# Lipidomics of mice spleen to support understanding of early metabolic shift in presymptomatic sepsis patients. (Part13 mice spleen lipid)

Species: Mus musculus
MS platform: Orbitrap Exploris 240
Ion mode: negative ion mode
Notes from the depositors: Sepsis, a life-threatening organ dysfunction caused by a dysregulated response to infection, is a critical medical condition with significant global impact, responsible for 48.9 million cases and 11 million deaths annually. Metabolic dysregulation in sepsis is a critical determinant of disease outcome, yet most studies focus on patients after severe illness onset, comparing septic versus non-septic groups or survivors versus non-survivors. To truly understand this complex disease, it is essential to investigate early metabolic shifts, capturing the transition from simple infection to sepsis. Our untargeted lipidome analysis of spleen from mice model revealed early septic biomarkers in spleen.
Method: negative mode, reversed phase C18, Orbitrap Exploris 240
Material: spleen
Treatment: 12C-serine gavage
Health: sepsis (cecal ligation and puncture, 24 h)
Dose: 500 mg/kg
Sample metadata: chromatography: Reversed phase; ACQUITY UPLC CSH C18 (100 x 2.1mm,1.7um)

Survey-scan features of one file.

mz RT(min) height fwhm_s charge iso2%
831.094 3.72 6.4e5 3 - -
765.154 3.73 9.8e5 6 - -
870.048 3.73 5.2e5 16 - -
299.043 3.74 2.2e6 5 - -
507.122 3.74 2.0e6 5 1 29
865.503 3.74 1.8e6 5 1 -
746.167 3.74 1.3e6 6 1 47
764.157 3.74 8.7e5 5 - -
431.104 3.74 7.8e5 5 - -
868.049 3.74 7.1e5 11 - -
821.116 3.74 6.9e5 3 - -
867.126 3.74 6.5e5 5 - -
831.044 3.74 6.4e5 15 1 74
849.123 3.74 6.1e5 8 - -
754.178 3.76 2.3e6 4 - -
730.093 3.76 2.0e6 4 1 -
317.072 3.76 1.7e6 3 - -
709.170 3.76 1.7e6 5 1 44
203.074 3.76 1.6e6 5 - -
433.103 3.76 1.5e6 4 - -
731.066 3.76 1.5e6 5 1 63
846.011 3.76 1.4e6 13 1 51
446.085 3.76 8.8e5 6 - -
850.124 3.76 8.2e5 5 - -
783.097 3.76 7.6e5 6 1 -
822.113 3.76 7.5e5 4 - -
812.101 3.76 6.8e5 6 - -
841.172 3.76 6.3e5 6 - -
1419.268 3.76 5.8e5 6 - -
359.084 3.76 5.3e5 5 - -
774.069 3.76 4.3e5 7 - -
391.091 3.77 1.2e6 5 - -
745.118 3.77 1.1e6 6 - -
746.119 3.77 9.5e5 7 - -
844.014 3.77 7.6e5 14 - -
773.185 3.77 6.8e5 6 - -
812.032 3.78 2.7e6 17 - -
373.045 3.78 9.7e5 5 - -
763.157 3.78 9.6e5 6 - -
201.071 3.78 8.3e5 4 - -
747.117 3.78 7.9e5 3 - -
440.888 3.78 5.4e5 6 - -
445.084 3.79 1.9e6 7 - -
655.068 3.79 6.1e5 5 - -
565.109 3.80 1.2e6 5 - -
443.247 3.80 1.0e6 5 - -
655.158 3.80 9.5e5 8 - -
645.130 3.81 1.5e6 4 1 79
1346.243 3.81 3.5e5 4 1 -
828.095 3.82 2.6e6 16 1 51
716.126 3.82 9.5e5 4 - -
754.076 3.82 9.1e5 4 1 47
878.077 3.82 3.8e5 4 - -
869.052 3.82 3.5e5 10 - -
744.047 3.83 8.7e5 7 1 85
813.033 3.84 1.3e6 18 1 -
734.018 3.84 4.8e5 6 1 95
823.062 3.85 5.8e5 18 - -
731.066 3.86 4.9e5 6 - -
721.126 3.89 2.1e6 4 1 91
505.051 3.89 9.3e5 5 1 29
685.151 3.89 6.8e5 5 1 49
667.141 3.89 6.1e5 5 1 41
641.107 3.89 5.8e5 5 1 40
748.146 3.90 1.1e6 5 1 53
804.014 3.91 4.5e5 7 1 65
793.985 3.91 3.0e5 9 1 104
821.117 3.92 5.2e5 5 1 60
935.108 3.92 3.6e5 5 1 95
206.973 3.94 1.6e6 33 1 -
841.502 3.94 1.2e6 4 1 17
721.150 3.94 8.6e5 3 - -
705.097 3.94 4.9e5 8 1 90
256.955 3.94 4.0e5 10 - -
207.837 3.94 2.9e5 14 - -
221.025 3.94 2.6e5 18 - -
783.114 3.95 1.0e6 5 1 50
210.950 3.95 4.2e5 33 - -
745.117 3.95 4.2e5 4 - -
859.110 3.95 3.0e5 7 1 65
205.840 3.95 2.8e5 13 - -
791.124 3.95 2.8e5 3 - -
831.094 3.96 1.3e6 5 1 56
841.987 3.96 6.6e5 4 1 -
839.990 3.96 5.5e5 4 1 -
850.017 3.96 5.1e5 4 1 73
723.146 3.96 2.8e5 3 1 -
736.016 3.98 4.8e5 4 1 -
734.018 3.98 4.6e5 4 - -
797.126 4.02 3.8e5 5 - -
867.517 4.02 3.5e5 5 1 -
579.070 4.02 3.3e5 9 1 -
875.142 4.02 3.1e5 4 1 71
743.139 4.03 1.1e6 4 - -
373.045 4.03 6.5e5 6 - -
798.126 4.03 4.1e5 5 - -
448.064 4.03 2.6e5 5 - -
667.141 4.04 2.6e6 5 1 46
202.079 4.04 2.2e6 5 1 -
444.106 4.04 1.5e6 4 1 91
821.116 4.04 1.5e6 4 1 67
849.110 4.04 1.4e6 4 1 53
744.137 4.04 1.1e6 5 1 49
242.943 4.04 5.8e5 57 - -
454.134 4.04 4.0e5 3 - -
448.100 4.04 3.8e5 4 - -
412.192 4.04 3.7e5 5 - -
383.189 4.04 3.5e5 3 - -
357.014 4.04 3.4e5 4 - -
235.926 4.04 3.3e5 38 - -
372.901 4.04 3.3e5 18 - -
645.100 4.04 3.2e5 5 - -
310.931 4.04 3.0e5 25 - -
456.131 4.04 3.0e5 3 - -
663.089 4.04 2.7e5 5 - -
523.060 4.05 4.7e5 4 1 33
712.149 4.05 3.6e5 5 - -
711.147 4.05 3.5e5 6 - -
1372.308 4.05 3.0e5 4 1 90
1058.328 4.05 2.9e5 7 - -
784.068 4.06 2.5e6 6 1 51
817.502 4.06 2.3e6 4 1 13
713.147 4.06 3.4e5 6 1 -
249.978 4.06 2.8e5 55 - -
725.122 4.07 1.9e6 10 1 -
774.039 4.08 2.6e6 6 1 80
755.114 4.08 2.1e6 6 1 52
731.154 4.08 1.5e6 4 1 60
948.181 4.08 2.9e5 8 - -
932.106 4.08 2.8e5 5 1 67
869.166 4.08 2.6e5 5 1 85
922.077 4.09 7.7e5 4 1 92
645.130 4.09 6.8e5 12 1 78
903.151 4.10 4.9e5 4 1 67
935.108 4.10 3.8e5 7 1 50
960.052 4.10 3.2e5 4 1 42
812.031 4.11 1.7e6 5 1 23
371.066 4.11 4.4e5 6 1 14
832.086 4.11 3.2e5 6 1 -
870.046 4.11 3.0e5 5 1 45
828.094 4.12 2.7e6 5 1 51
297.047 4.12 2.4e6 6 - -
521.082 4.12 2.2e6 5 1 32
593.122 4.12 1.3e6 5 1 -
719.149 4.12 1.3e6 5 - -
461.116 4.12 1.2e6 6 1 26
298.047 4.12 5.1e5 6 - -
299.043 4.12 3.9e5 5 - -
611.132 4.12 3.2e5 6 - -
869.049 4.12 2.9e5 4 - -
669.119 4.14 8.7e5 5 - -
670.120 4.14 6.2e5 4 1 22
721.148 4.14 6.2e5 3 - -
1360.278 4.15 3.0e5 4 1 -
1350.249 4.15 2.7e5 5 1 -
768.109 4.16 1.7e6 5 1 48
655.068 4.16 1.5e6 4 1 38
667.194 4.16 9.9e5 3 1 37
859.111 4.16 8.7e5 5 1 50
834.004 4.16 8.4e5 5 1 78
844.036 4.16 6.4e5 5 1 52
781.094 4.16 6.3e5 4 1 76
815.081 4.16 6.0e5 4 1 70
731.177 4.16 5.5e5 5 1 -
1352.248 4.16 4.6e5 5 1 46
357.013 4.16 3.1e5 6 1 -
711.161 4.17 6.8e5 5 1 -
1290.263 4.17 5.8e5 4 1 -
1300.293 4.17 4.5e5 4 1 103
753.207 4.17 2.9e5 4 1 29
1271.338 4.17 2.9e5 4 1 84
798.034 4.17 2.8e5 7 1 93
772.134 4.17 2.8e5 5 1 80
752.047 4.18 1.6e6 5 1 13
740.021 4.18 1.3e6 5 1 48
738.021 4.18 1.1e6 6 1 -
754.080 4.18 5.2e5 6 1 68
803.104 4.19 2.6e6 4 1 73
727.121 4.19 7.2e5 14 1 18
744.048 4.20 1.2e6 8 1 80
713.151 4.20 4.3e5 7 1 32
734.018 4.21 1.0e6 7 1 103
723.148 4.22 4.0e5 8 1 -
843.517 4.23 3.0e5 4 1 -
804.014 4.25 3.3e5 9 1 64
721.149 4.25 3.0e5 5 - -
873.162 4.25 2.9e5 5 1 -
894.063 4.25 2.7e5 4 1 84
669.120 4.27 5.8e5 10 1 43
803.139 4.27 2.7e5 3 - -
595.101 4.28 6.5e5 6 1 -
221.842 4.28 3.2e5 18 - -
731.157 4.28 3.1e5 4 1 48
793.502 4.29 2.6e6 5 1 13
859.112 4.30 6.8e5 4 1 56
681.114 4.30 3.2e5 4 1 37
834.006 4.31 1.7e6 4 1 87
815.081 4.31 1.4e6 4 1 56
844.035 4.31 8.2e5 4 1 53
655.067 4.31 6.3e5 5 1 45
